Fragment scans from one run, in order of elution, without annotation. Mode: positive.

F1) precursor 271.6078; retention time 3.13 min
tall (above 30% of base peak): [160.0421]
medium (5-30%): [106.0642, 114.0358, 162.0389, 176.0698, 191.0840, 193.0969, 251.1184]
short (below 5%): [107.0695, 114.0127, 115.0409, 121.0953, 131.1149, 145.0898, 147.0594, 148.0746, 161.0485, 166.9937, 192.0587, 192.0838, 193.9226, 194.0904, 197.1222, 201.0742, 232.0841, 235.0746, 235.1167, 238.1447, 242.0714, 250.1235, 251.1950, 252.1240, 253.0685, 255.1080, 255.1843, 268.1878]

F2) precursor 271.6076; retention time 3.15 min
tall (above 30% of base peak): [106.0643, 160.0441]
medium (5-30%): [86.0940, 87.0266, 107.0683, 114.0381, 116.0291, 144.0656, 146.0585, 148.0762, 161.0470, 162.0405, 176.0746, 193.0994, 210.1141, 222.0920, 250.1229, 251.1160]
short (below 5%): [91.0562, 116.0525, 118.0661, 145.0805, 149.0769, 149.0994, 161.1368, 167.0857, 170.0874, 172.1337, 177.0717, 178.0780, 191.0827, 192.0920, 202.0976, 249.0509, 260.1048, 269.8222]

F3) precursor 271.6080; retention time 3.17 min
tall (above 30% of base peak): [106.0668, 160.0428, 193.0977]
medium (5-30%): [114.0374, 126.0534, 146.0591, 148.0751, 161.0505, 162.0396, 176.0710, 191.0806, 194.0932, 222.0898, 251.1165]
short (below 5%): [84.0675, 91.0532, 92.0666, 118.0652, 133.1016, 147.0723, 163.0919, 165.0708, 179.0884, 179.1102, 195.1081, 202.0840, 206.0954, 211.1329, 216.0819, 224.1245, 249.1637, 249.2960, 250.1269, 253.1611, 259.1078, 264.9196]

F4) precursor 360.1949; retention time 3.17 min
tall (above 30% of base peak): [229.1559, 360.1924]
medium (5-30%): [86.0966, 104.0530, 114.0527, 116.0721, 160.0434, 181.0952, 201.1086, 215.1408, 229.1092, 230.1530, 343.1342, 343.1750, 358.2393]
short (below 5%): [105.0574, 115.0397, 117.0717, 129.1004, 132.1057, 135.0771, 136.0747, 144.0825, 158.0911, 183.0951, 199.1808, 200.0605, 216.0792, 229.0752, 249.1547, 289.1743, 301.1162, 324.1397, 330.1461, 344.1974, 354.1998]

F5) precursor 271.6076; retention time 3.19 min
tall (above 30% of base peak): [106.0654, 160.0429, 193.0983]
medium (5-30%): [98.0660, 107.0717, 114.0378, 115.0410, 143.0770, 148.0767, 161.0444, 163.0867, 176.0735, 191.0800, 194.1008, 226.1200, 234.7814, 250.0988]
short (below 5%): [81.0744, 116.0320, 131.1246, 135.0771, 146.0658, 159.0342, 162.0404, 163.1141, 172.1326, 189.0694, 190.0758, 195.0855, 207.0554, 215.0562, 220.1093, 235.1347, 251.1234, 252.0322, 259.1274]

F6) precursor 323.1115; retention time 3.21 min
tall (above 30% of base peak): [160.0425]
medium (5-30%): [87.0246, 89.0200, 100.0199, 105.0331, 106.0640, 114.0376, 114.0548, 115.0223, 118.0665, 126.0228, 139.0890, 145.0732, 146.0291, 161.0458, 161.0701, 162.0373, 163.0786, 163.1070, 173.0691, 174.0580, 175.0851, 188.0598, 194.0977, 201.0671, 239.8306, 243.1176, 277.0996, 279.0816, 280.0868, 288.0765, 296.1037, 300.1134, 305.0945, 315.0974, 323.1109]

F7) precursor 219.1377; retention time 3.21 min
tall (above 30% of base peak): [219.1412]
medium (5-30%): [85.0097, 85.8636, 87.0256, 93.0704, 102.9680, 106.0651, 118.0538, 119.0863, 134.0599, 135.0835, 149.1003, 153.0032, 162.0686, 163.0758, 164.0816, 164.1220, 166.0727, 177.0895, 183.1170, 205.0217, 205.1031, 207.1310, 216.7451]
short (below 5%): [200.1068]

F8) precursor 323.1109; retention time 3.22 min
tall (above 30% of base peak): [160.0438]
medium (5-30%): [79.0554, 86.0972, 98.0616, 105.0333, 106.0664, 114.0366, 118.0639, 134.0594, 146.0252, 151.0872, 157.0779, 158.0595, 159.0932, 161.0423, 162.0550, 163.0518, 163.0931, 171.1147, 173.0701, 174.0561, 177.0978, 187.0545, 188.0588, 201.0656, 241.0615, 253.0844, 272.1630, 277.0969, 277.1585, 279.0824, 279.1192, 296.1042, 301.1048, 303.1252, 305.0972]

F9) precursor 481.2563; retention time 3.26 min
tall (above 30% of base peak): [481.2562]
medium (5-30%): [126.0224, 213.1241, 215.1420, 231.1622, 269.1891, 272.1603, 287.2012, 305.2105, 356.2410]
short (below 5%): [86.0949, 116.0686, 127.0875, 130.0514, 149.0303, 149.1310, 155.0833, 160.0446, 161.0939, 167.1439, 171.1181, 173.0924, 185.1679, 197.1330, 208.1043, 211.1468, 213.1503, 253.1439, 254.1519, 270.1874, 302.1443, 306.2120, 463.2673, 478.2567, 479.2278, 479.2799]

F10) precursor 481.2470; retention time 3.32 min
tall (above 30% of base peak): [126.0221, 305.2118, 481.2505]
medium (5-30%): [97.0656, 109.0640, 116.0698, 120.0820, 127.0872, 136.0749, 155.0825, 159.0281, 173.1353, 181.1378, 185.1338, 209.1337, 213.1277, 213.1604, 215.1398, 227.1417, 241.1974, 251.1787, 272.1575, 287.1977, 301.1856, 306.2148, 307.2203, 321.1479, 337.2569, 356.2432, 437.2170, 438.2261, 462.2693, 463.2662]
short (below 5%): [199.1491, 241.1601, 358.2488]

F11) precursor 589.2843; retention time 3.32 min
tall (above 30% of base peak): [209.1343, 218.1188, 227.1019, 246.1134, 333.2199, 345.1830, 474.2219, 476.2475, 478.2631, 494.2556]
medium (5-30%): [116.0719, 126.0230, 126.0558, 131.0884, 157.1022, 173.1293, 185.1322, 199.1498, 211.1502, 219.1234, 227.1429, 235.1460, 245.1158, 247.1104, 302.1419, 335.2377, 346.1862, 351.2339, 460.2473, 472.2103, 475.2329, 495.2605, 496.2753, 512.2625, 514.2849, 589.2903]

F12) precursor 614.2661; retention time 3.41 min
tall (above 30% of base peak): [462.2666, 463.2680, 480.2802, 498.2875, 520.2699, 534.2197, 536.2474]
medium (5-30%): [126.0228, 148.0051, 208.0701, 227.1440, 255.1784, 319.2439, 337.2560, 393.2355, 395.2580, 464.2704, 481.2426, 481.2738, 482.2336, 484.2388, 499.2940, 499.7637, 500.2162, 502.2592, 516.3000, 517.2591, 518.2379, 521.2733, 533.3233, 535.2209, 537.2397, 538.2776, 552.2198, 596.2446, 614.2704]

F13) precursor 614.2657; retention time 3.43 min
tall (above 30% of base peak): [337.2527, 462.2696, 463.2724, 498.2883, 520.2690, 536.2352]
medium (5-30%): [126.0206, 148.0050, 213.1651, 227.1464, 319.2435, 338.2512, 352.1562, 395.2543, 480.2760, 481.2443, 481.2759, 484.2380, 499.2546, 499.2919, 500.2194, 502.2143, 502.2622, 517.2630, 517.7635, 518.2209, 521.2755, 534.2188, 537.2438, 538.2261, 538.2748, 596.2592]
short (below 5%): [199.1492, 208.0656, 393.2429, 516.2961]

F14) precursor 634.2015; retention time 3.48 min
tall (above 30% of base peak): [536.2331]
medium (5-30%): [462.2635, 500.2154, 501.2159, 518.2223, 537.2400, 554.2468]
short (below 5%): [84.0798, 85.0299, 126.0253, 213.1243, 230.9577, 266.0326, 284.0390, 312.1819, 337.2535, 351.1637, 480.2838, 498.2987, 501.2986, 516.2093, 519.2324, 522.2136, 536.0908, 536.1599, 537.1682, 538.2443, 539.2341, 555.2341, 555.2720, 556.2434, 567.2292, 585.7580, 586.7719, 631.2129, 631.3522]

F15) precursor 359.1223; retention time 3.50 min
tall (above 30% of base peak): [106.0647, 160.0436]
medium (5-30%): [87.0246, 114.0386, 115.0221, 118.0659, 123.0281, 128.0513, 146.0608, 161.0474, 162.0487, 163.0862, 174.0594, 175.0890, 188.0540, 191.0886, 201.0655, 227.1759, 254.0892, 259.0716, 261.1080, 307.1093, 324.1363, 325.1453, 333.0951, 337.1281, 357.2041]
short (below 5%): [120.0807, 147.0468, 212.1717, 222.0978, 230.0927, 244.0984, 269.1302, 343.7147, 357.1778]

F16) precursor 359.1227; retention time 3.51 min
tall (above 30% of base peak): [160.0428]
medium (5-30%): [87.0260, 106.0649, 114.0365, 115.0212, 128.0531, 147.0939, 161.0462, 174.0589, 175.0859, 191.0842, 201.0662, 259.0727, 307.1102, 324.1377, 325.1403, 329.1178, 333.0912, 334.0914, 337.1315]
short (below 5%): [107.0702, 116.0709, 118.0672, 132.0820, 133.0326, 146.0611, 157.0790, 162.0375, 173.0708, 213.0651, 222.0882, 278.1303, 279.1124, 280.1276, 296.1464, 350.1194]

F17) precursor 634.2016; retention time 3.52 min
tall (above 30% of base peak): [536.2347]
medium (5-30%): [337.2524, 462.2718, 498.2933, 500.2124, 518.2295, 537.2380, 538.2369, 554.2467]
short (below 5%): [160.0444, 196.1386, 231.1280, 259.0659, 264.1080, 306.2279, 324.1570, 355.2744, 441.2486, 463.2752, 480.2803, 499.2943, 501.2097, 502.2362, 514.2319, 519.2289, 520.2255, 536.3170, 539.2407, 540.2353, 549.1874, 555.2490, 558.7082, 582.2754, 595.2535, 604.6140, 632.3496]

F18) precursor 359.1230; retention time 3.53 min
tall (above 30% of base peak): [160.0428]
medium (5-30%): [106.0652, 114.0371, 115.0205, 161.0455, 174.0588, 191.0854, 201.0663, 259.0715, 307.1114, 324.1376, 325.1428, 333.0908, 337.1288]
short (below 5%): [87.0261, 116.0707, 118.0645, 128.0516, 130.0647, 133.0314, 147.0928, 162.0414, 173.0723, 175.0849, 216.0858, 254.0875, 278.1360, 279.1191, 280.1292, 287.0849, 306.1191, 315.1192, 326.1346, 329.1179, 334.0958, 350.1153]

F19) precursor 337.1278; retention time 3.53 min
tall (above 30% of base peak): [160.0432, 324.1359, 333.0877]
medium (5-30%): [83.0864, 87.0269, 91.0665, 106.0662, 114.0393, 115.0202, 119.0861, 123.0243, 132.0786, 146.0605, 147.0943, 147.1176, 162.0186, 162.0421, 174.0639, 175.0891, 183.1164, 189.0690, 191.0851, 201.0652, 208.1053, 213.0664, 259.0741, 269.1248, 274.1510, 279.1162, 297.1458, 307.1158, 319.1887, 320.1781, 325.1390, 326.1412, 334.1149]

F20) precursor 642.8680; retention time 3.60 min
tall (above 30% of base peak): [642.8701]
medium (5-30%): [136.0770, 175.1177, 183.1486, 187.1463, 195.0772, 199.1104, 211.1415, 212.1010, 255.1458, 272.1707, 278.1137, 294.1804, 295.1421, 296.1282, 348.7265, 408.2228, 520.2806, 524.2384, 542.2517]
short (below 5%): [184.1069, 213.1066, 251.0999, 254.1117, 268.1654, 277.1313, 295.1895, 312.1917, 313.1520, 313.1986, 322.1724, 323.1805, 390.2113, 409.2113, 426.2343, 599.3831]

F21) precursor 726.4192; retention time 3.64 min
tall (above 30% of base peak): [480.2786, 726.4196]
medium (5-30%): [155.0829, 183.1506, 184.1493, 201.1421, 211.1422, 217.1350, 229.1378, 240.1756, 252.1354, 253.1369, 302.1532, 326.2043, 337.2189, 365.2195, 366.2279, 462.2690, 468.2748, 481.2841, 611.3597, 612.3602, 723.3929]
short (below 5%): [116.0696, 127.0864, 213.1218, 230.1630, 316.1961, 344.2044, 367.2280, 423.1440, 480.3293, 481.2357, 484.2960, 498.2846, 512.2881]

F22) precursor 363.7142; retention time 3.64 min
tall (above 30% of base peak): [116.0697, 120.0815, 247.1376]
medium (5-30%): [86.0984, 93.0681, 117.0745, 119.9802, 126.0247, 127.0881, 144.0918, 147.0471, 148.0553, 153.0907, 155.0828, 184.0778, 200.0401, 203.1229, 207.1375, 212.1485, 213.1687, 217.1396, 221.1297, 230.1250, 247.1158, 276.1688, 285.1859, 300.1731, 305.1312, 317.1825, 318.1765, 336.1858, 337.2189, 344.1541, 345.1461, 345.1792, 362.1713]

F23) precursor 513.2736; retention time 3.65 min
tall (above 30% of base peak): [213.1237]
medium (5-30%): [86.0965, 126.0222, 214.1261, 241.1627, 335.2356, 337.2508, 460.2540, 462.2611, 478.2638, 480.2710]
short (below 5%): [116.0707, 159.1158, 161.1313, 163.1120, 171.1122, 175.1506, 183.1219, 209.1319, 227.1457, 250.1120, 257.1730, 314.1516, 317.2239, 326.2051, 351.2368, 353.2463, 398.2128, 461.2505, 476.2379, 491.5724, 494.2679, 496.2744, 498.2390, 510.3210, 511.2916]

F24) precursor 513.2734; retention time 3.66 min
tall (above 30% of base peak): [213.1234]
medium (5-30%): [116.0722, 126.0230, 160.0441, 199.1485, 208.0686, 214.1298, 283.1352, 335.2346, 337.2506, 460.2509, 462.2710, 463.2759, 476.2439, 478.2720, 480.2815, 481.2729, 494.2564, 496.2713, 513.2734]
short (below 5%): [86.0948, 155.0839, 157.1033, 163.1069, 164.1631, 173.0972, 185.1313, 197.1352, 288.1247, 293.2047, 333.1696, 353.2557, 355.2977, 394.2134, 477.2903, 500.2227]

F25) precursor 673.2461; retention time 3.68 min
tall (above 30% of base peak): [106.0642, 160.0429, 324.1391, 462.2697, 498.2939, 536.2375, 537.2376, 554.2431, 555.2462, 673.2464]
medium (5-30%): [126.0562, 173.0704, 175.0900, 191.0887, 201.0679, 215.1431, 299.1431, 306.1125, 307.1119, 333.0907, 334.1255, 337.2533, 359.2286, 463.2700, 464.2645, 480.2745, 481.2759, 497.2738, 500.2188, 509.2711, 514.2189, 518.2325, 520.1922, 524.1950, 538.2403, 670.4640]

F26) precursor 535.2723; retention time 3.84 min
tall (above 30% of base peak): [126.0223, 148.0045, 462.2639, 480.2786, 502.2565, 508.2562, 518.2238]
medium (5-30%): [135.1156, 177.1286, 199.1469, 208.0645, 337.2526, 338.2560, 355.2645, 374.2733, 413.2633, 460.2546, 478.2625, 481.2824, 482.2602, 482.2841, 483.2642, 484.2505, 490.2466, 498.2944, 499.2502, 499.7525, 500.2197, 501.2142, 501.2493, 503.2643, 508.7561, 517.2639, 519.2316, 520.2647, 521.2758]

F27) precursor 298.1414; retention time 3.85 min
tall (above 30% of base peak): [140.0776, 149.1028, 163.9688, 181.9795, 199.9882, 218.0016, 278.1281, 296.1349]
medium (5-30%): [95.0869, 109.1028, 112.0785, 148.1184, 150.1271, 159.1191, 167.0868, 175.1017, 179.0814, 182.2354, 185.1311, 201.9916, 213.1708, 215.1217, 217.0499, 221.1533, 222.9938, 241.9921, 255.1191, 259.1001, 261.1901, 271.1523, 278.2775, 280.1667, 281.1716, 284.1167, 287.1249, 296.2155]

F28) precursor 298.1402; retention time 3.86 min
tall (above 30% of base peak): [181.9803, 199.9899, 218.0071, 296.1434]
medium (5-30%): [87.0435, 95.0875, 112.0751, 127.0549, 139.0753, 140.0699, 151.0777, 161.1335, 163.9724, 164.8004, 172.1232, 201.1283, 214.1758, 216.1918, 222.9880, 224.1608, 247.1100, 251.1740, 253.1620, 262.1141, 270.2038, 278.1184, 279.1615, 279.1965, 281.1745, 286.1700, 286.8214, 287.1434, 290.8712, 292.0502]

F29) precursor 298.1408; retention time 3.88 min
tall (above 30% of base peak): [112.0782, 163.9700, 181.9798, 199.9884, 218.0021, 224.1251, 269.1280, 287.1301, 296.1376]
medium (5-30%): [101.0925, 114.0374, 120.0879, 129.0781, 131.0836, 147.1177, 159.1157, 173.1299, 219.1344, 223.9934, 225.1250, 234.0138, 240.1027, 254.1089, 261.1461, 269.1073, 278.2294, 294.2466, 296.2607, 298.1409]

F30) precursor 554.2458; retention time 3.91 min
tall (above 30% of base peak): [536.2314, 554.2468]
medium (5-30%): [126.0216, 204.0890, 462.2669, 463.2715, 480.2769, 481.2807, 498.2847, 500.2167, 518.2216, 519.2280, 537.2369, 552.2819]
short (below 5%): [119.0870, 125.0971, 159.0916, 161.1301, 197.1253, 210.1434, 229.1573, 326.2112, 337.2521, 355.2548, 419.2147, 426.2342, 482.2770, 499.2599, 499.2921, 501.2169, 508.7600, 534.2228, 538.2303, 551.2874, 552.1735, 552.2273]

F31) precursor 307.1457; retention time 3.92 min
tall (above 30% of base peak): [85.0275, 107.0872, 120.0825, 121.1037, 123.1074, 143.0853, 147.0850, 147.1194, 148.0889, 150.0616, 157.0974, 163.9655, 173.1177, 177.1257, 194.1071, 196.0029, 197.1320, 197.9521, 199.9855, 213.0989, 223.9919, 227.1418, 235.9733, 258.1435, 262.0229, 268.1163, 271.2049, 279.1046, 285.1416, 286.1154, 290.1857, 292.2257, 305.1736]

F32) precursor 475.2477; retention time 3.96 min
tall (above 30% of base peak): [475.2466]
medium (5-30%): [107.0853, 117.0684, 119.0878, 120.0796, 126.0201, 130.0480, 131.0848, 145.0997, 146.0257, 147.1186, 151.1111, 159.0812, 171.1208, 195.1135, 196.1359, 201.0644, 208.0740, 211.1459, 238.1667, 241.1598, 250.1697, 253.1389, 254.1470, 267.1533, 279.1197, 337.2693, 345.1815, 439.2345, 451.1627, 455.2350, 456.2506, 460.2180, 460.2566, 464.2885, 473.2801]

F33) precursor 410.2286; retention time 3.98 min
tall (above 30% of base peak): [116.0722, 213.1248, 295.1668]
medium (5-30%): [136.0758, 180.1381, 190.1252, 211.1848, 214.1310, 267.1733, 279.2333, 294.1940, 296.1300, 296.1665, 408.1966]
short (below 5%): [95.0893, 130.0483, 132.0115, 143.0855, 163.0427, 163.1174, 165.0913, 191.0849, 191.1825, 194.1045, 194.1288, 196.1237, 201.0614, 262.1544, 268.1306, 268.1449, 271.1728, 285.1855, 323.1039, 334.0993, 364.8795, 408.1489]

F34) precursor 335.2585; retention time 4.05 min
tall (above 30% of base peak): [133.0996, 147.1200, 161.1303, 174.0629, 179.1387, 199.1461, 211.1479, 212.1339, 251.1816, 281.2298, 297.1810, 299.2358, 300.2377, 317.2460, 318.2514, 333.1921]
medium (5-30%): [107.0854, 110.9717, 115.0365, 120.0792, 122.0995, 139.1375, 159.1194, 165.0942, 172.1219, 173.1341, 190.0670, 202.0809, 223.0794, 241.1632, 253.1839, 254.8639, 257.1147, 299.1949, 301.1962, 333.1706]

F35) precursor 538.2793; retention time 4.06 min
tall (above 30% of base peak): [148.0032, 520.2726, 536.2667, 538.2772]
medium (5-30%): [86.0946, 126.0227, 160.0392, 201.1279, 216.1448, 229.1595, 313.1762, 333.0963, 338.2437, 341.2216, 345.2071, 348.1744, 411.2549, 411.2972, 412.2803, 448.1649, 456.1508, 462.2659, 480.2827, 484.2508, 485.2519, 502.2630, 503.2545, 505.2618, 518.2287, 519.2819, 519.3247, 520.2277, 522.2485, 535.2544]
short (below 5%): [168.9767, 245.1254]

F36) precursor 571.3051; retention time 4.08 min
tall (above 30% of base peak): [569.2897, 571.3100]
medium (5-30%): [116.0733, 119.0864, 126.0204, 130.0531, 133.1023, 148.0460, 160.0398, 162.0221, 201.0689, 211.1453, 213.1216, 289.1530, 293.1464, 325.2271, 356.1636, 376.2232, 380.1877, 397.1851, 450.4162, 461.2859, 462.2738, 480.2880, 516.1689, 536.2333, 537.2495, 550.2686, 552.1981, 552.2238, 554.2410, 568.2404, 568.3107, 568.3875, 568.7807, 569.7956]

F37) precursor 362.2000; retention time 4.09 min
tall (above 30% of base peak): [362.2011]
medium (5-30%): [133.0313, 222.1507, 268.1909, 288.1636, 316.1974]
short (below 5%): [105.0390, 121.1037, 122.0285, 135.0208, 149.0216, 163.0754, 165.0194, 189.0066, 199.1026, 208.1006, 210.1553, 216.0711, 223.1685, 231.1201, 240.1533, 263.0830, 267.1590, 269.1982, 269.2994, 270.1533, 278.1360, 289.1652, 292.1893, 320.1952, 330.1312, 343.2196, 346.1714, 346.1974, 360.1937, 360.2584]

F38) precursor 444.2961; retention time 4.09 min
tall (above 30% of base peak): [444.2949]
medium (5-30%): [116.0693, 123.0831, 125.0937, 130.0542, 144.1028, 147.1183, 160.0426, 163.1140, 183.1531, 215.1395, 223.1744, 247.1713, 247.2139, 253.1007, 283.1346, 391.2755, 399.8072, 427.2357]
short (below 5%): [122.0284, 149.0822, 151.1110, 155.0441, 159.0329, 177.1674, 200.0355, 203.0875, 203.1330, 205.1635, 223.0972, 224.1638, 276.0968, 281.1751, 298.1509, 329.2154, 442.2895]

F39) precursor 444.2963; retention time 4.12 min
tall (above 30% of base peak): [444.2952]
medium (5-30%): [122.0297, 123.0821, 131.0899, 136.0740, 145.1053, 147.0824, 153.0592, 154.0738, 165.0958, 173.0992, 177.1384, 193.0975, 207.1256, 212.1161, 213.1252, 219.1742, 223.1495, 223.1696, 241.1058, 247.1672, 251.2000, 259.1224, 262.1569, 283.1886, 293.1220, 307.1891, 341.1806, 425.2173, 425.2763, 426.1548, 427.2854, 429.3092, 439.9385, 442.1834, 442.2519]

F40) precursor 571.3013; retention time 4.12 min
tall (above 30% of base peak): [568.2237, 569.2966, 571.3033]
medium (5-30%): [122.0277, 126.0208, 177.0269, 179.0311, 206.1067, 213.1207, 216.1266, 217.1315, 221.1462, 229.1196, 229.1542, 279.1652, 324.1357, 325.1381, 375.2626, 380.4165, 390.1830, 456.2091, 463.2710, 491.3202, 493.2404, 499.2796, 500.2958, 518.2421, 533.3436, 536.2365, 538.3167, 550.3123, 551.2159, 553.2341, 554.2629, 554.3091, 569.2234]

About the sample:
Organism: Mus musculus
Mass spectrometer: maXis
Sample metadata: strain: C57Bl/6; method: reverse phase C18, ESI positive, maXis Impact HD; health: NASH, obesity, ABX; time: 6 months; treatment: high-fat diet; antibiotics: ampicillin, vancomycin, neomycin, metronidazole; extract: ethanol-water (9:1); material: feces
Study: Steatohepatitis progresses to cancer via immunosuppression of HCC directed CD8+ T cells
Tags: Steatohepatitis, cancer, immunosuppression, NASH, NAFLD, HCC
